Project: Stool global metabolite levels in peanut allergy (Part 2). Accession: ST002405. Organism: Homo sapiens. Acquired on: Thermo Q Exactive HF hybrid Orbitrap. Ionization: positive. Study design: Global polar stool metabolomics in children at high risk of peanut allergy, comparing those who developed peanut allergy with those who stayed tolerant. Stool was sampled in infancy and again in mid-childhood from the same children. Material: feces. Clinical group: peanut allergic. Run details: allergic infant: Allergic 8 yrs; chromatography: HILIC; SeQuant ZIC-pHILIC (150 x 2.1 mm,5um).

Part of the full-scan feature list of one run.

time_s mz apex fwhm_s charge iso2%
410 241.119 1.5e5 20 - -
410 130.087 1.4e5 10 - -
410 129.066 1.4e5 21 - -
410 275.161 1.4e5 21 - -
410 161.092 1.3e5 24 - -
410 229.069 1.3e5 16 - -
410 295.158 1.1e5 21 - -
411 216.134 6.4e5 25 - -
411 216.135 6.2e5 14 - -
411 253.065 4.7e5 14 - -
411 187.108 4.0e5 16 - -
411 236.185 3.8e5 65 - -
411 141.005 3.7e5 8 - -
411 118.087 2.5e5 14 - -
411 146.980 2.5e5 19 - -
411 204.160 2.5e5 12 - -
411 199.083 2.0e5 6 - -
411 270.135 1.9e5 21 - -
411 206.140 1.7e5 36 - -
411 184.108 1.7e5 18 - -
411 217.155 1.6e5 10 - -
411 177.066 1.5e5 23 - -
411 271.139 1.5e5 15 - -
411 321.145 1.4e5 18 - -
411 354.287 1.3e5 7 - -
411 287.142 1.3e5 30 - -
413 95.061 7.1e5 15 - -
413 208.064 5.8e5 13 - -
413 186.113 3.9e5 25 - -
413 129.104 3.3e5 9 - -
413 289.088 2.8e5 7 - -
413 247.107 2.0e5 21 - -
413 149.081 1.9e5 12 - -
413 395.289 1.5e5 10 - -
413 318.181 1.2e5 30 - -
414 258.096 2.9e5 16 - -
414 635.304 2.0e5 13 1 -
416 251.131 6.3e5 21 - -
416 141.465 4.7e5 25 - -
416 286.128 3.4e5 32 - -
416 217.064 2.8e5 15 - -
416 131.050 2.7e5 7 - -
416 245.150 2.0e5 10 - -
416 343.160 2.0e5 7 - -
416 246.146 2.0e5 10 - -
416 154.050 1.5e5 12 - -
416 86.358 1.5e5 16 - -
416 343.150 1.5e5 14 - -
416 107.875 1.4e5 15 - -
416 184.473 1.2e5 17 - -
417 166.049 7.1e5 10 - -
417 285.146 6.0e5 13 - -
417 141.005 5.7e5 15 - -
417 158.093 4.8e5 23 - -
417 451.219 3.2e5 7 - -
417 145.105 2.8e5 18 - -
417 300.338 2.4e5 19 - -
417 297.144 2.4e5 6 - -
417 107.871 2.2e5 12 - -
417 257.113 2.0e5 6 - -
417 383.326 2.0e5 9 - -
417 162.113 1.9e5 12 - -
417 149.023 1.8e5 24 - -
417 77.937 1.8e5 16 - -
418 229.156 6.8e5 23 1 -
418 140.670 4.2e5 15 - -
418 141.464 4.0e5 15 - -
418 178.054 3.3e5 18 - -
418 140.699 3.3e5 17 - -
418 240.123 3.0e5 7 - -
418 141.088 2.5e5 10 - -
418 306.154 2.0e5 9 - -
418 96.219 2.0e5 18 - -
418 166.009 1.7e5 16 - -
418 140.836 1.6e5 13 - -
420 96.069 6.3e5 15 - -
420 229.154 5.9e5 22 - -
420 166.051 5.1e5 21 - -
420 205.119 3.1e5 35 - -
420 91.055 2.6e5 9 - -
420 280.138 2.5e5 45 - -
420 401.190 2.4e5 18 - -
422 141.126 5.5e5 23 - -
422 175.110 5.2e5 12 - -
422 149.060 4.3e5 15 - -
422 230.102 3.7e5 58 - -
422 118.065 3.6e5 18 - -
422 192.123 3.6e5 33 - -
422 107.050 3.4e5 13 - -
422 379.294 3.2e5 14 - -
422 171.149 2.8e5 27 - -
422 207.112 2.6e5 9 - -
422 123.055 2.4e5 14 - -
422 146.981 2.4e5 16 - -
423 95.061 7.6e5 9 - -
423 171.113 5.7e5 48 - -
423 144.081 5.6e5 18 - -
423 141.083 4.7e5 20 - -
423 188.092 4.7e5 12 - -
423 131.049 4.4e5 9 - -
